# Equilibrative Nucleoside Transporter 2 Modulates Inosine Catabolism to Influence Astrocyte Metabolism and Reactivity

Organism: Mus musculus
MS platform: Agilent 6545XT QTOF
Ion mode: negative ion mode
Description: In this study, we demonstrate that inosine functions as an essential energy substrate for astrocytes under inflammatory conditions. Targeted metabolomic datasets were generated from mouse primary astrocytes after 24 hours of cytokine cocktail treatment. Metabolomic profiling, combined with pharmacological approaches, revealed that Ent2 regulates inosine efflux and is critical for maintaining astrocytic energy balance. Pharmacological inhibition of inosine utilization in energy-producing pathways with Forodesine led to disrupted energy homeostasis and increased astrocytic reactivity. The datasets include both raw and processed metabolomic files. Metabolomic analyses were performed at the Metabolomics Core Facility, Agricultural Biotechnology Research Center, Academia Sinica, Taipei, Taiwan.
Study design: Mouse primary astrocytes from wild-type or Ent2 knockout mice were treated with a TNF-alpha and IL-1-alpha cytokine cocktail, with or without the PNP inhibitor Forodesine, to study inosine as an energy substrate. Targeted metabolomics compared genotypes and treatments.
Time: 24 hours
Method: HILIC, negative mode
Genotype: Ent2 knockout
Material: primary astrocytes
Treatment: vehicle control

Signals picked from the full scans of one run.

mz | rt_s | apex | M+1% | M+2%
837.0 | 230 | 1.1e3 | - | -
852.9 | 230 | 8.7e2 | - | -
509.0 | 230 | 7.3e2 | - | -
934.9 | 230 | 6.4e2 | - | -
1017.0 | 230 | 4.7e2 | - | -
329.0 | 231 | 2.2e3 | - | -
263.0 | 231 | 1.4e3 | - | -
509.0 | 231 | 1.1e3 | - | -
770.9 | 231 | 8.4e2 | - | -
360.9 | 231 | 7.7e2 | - | -
525.0 | 231 | 5.2e2 | - | -
419.0 | 231 | 1.7e3 | - | -
606.9 | 231 | 1.2e3 | - | -
427.0 | 231 | 1.2e3 | - | -
704.9 | 231 | 4.8e2 | - | -
786.9 | 231 | 4.4e2 | - | -
181.0 | 232 | 1.1e3 | - | -
622.9 | 232 | 7.9e2 | - | -
524.9 | 232 | 7.4e2 | - | -
247.0 | 232 | 9.7e2 | - | -
337.0 | 232 | 5.9e2 | - | -
443.0 | 232 | 5.1e2 | - | -
278.9 | 232 | 5.0e2 | - | -
376.9 | 232 | 4.3e2 | - | -
99.0 | 233 | 1.7e3 | - | -
540.9 | 233 | 4.7e2 | - | -
157.0 | 233 | 5.8e3 | 5 | 8
442.9 | 233 | 6.3e2 | - | -
638.9 | 233 | 3.7e2 | - | -
217.0 | 234 | 4.3e2 | - | -
119.0 | 235 | 6.0e3 | 7 | -
74.0 | 235 | 9.9e2 | - | -
221.0 | 235 | 9.0e2 | - | -
227.1 | 236 | 8.8e2 | - | -
88.0 | 236 | 5.3e2 | - | -
83.0 | 239 | 1.8e3 | - | -
98.9 | 240 | 1.6e4 | - | -
145.1 | 240 | 8.7e3 | 5 | -
127.1 | 240 | 1.8e3 | - | -
167.0 | 240 | 6.7e2 | - | -
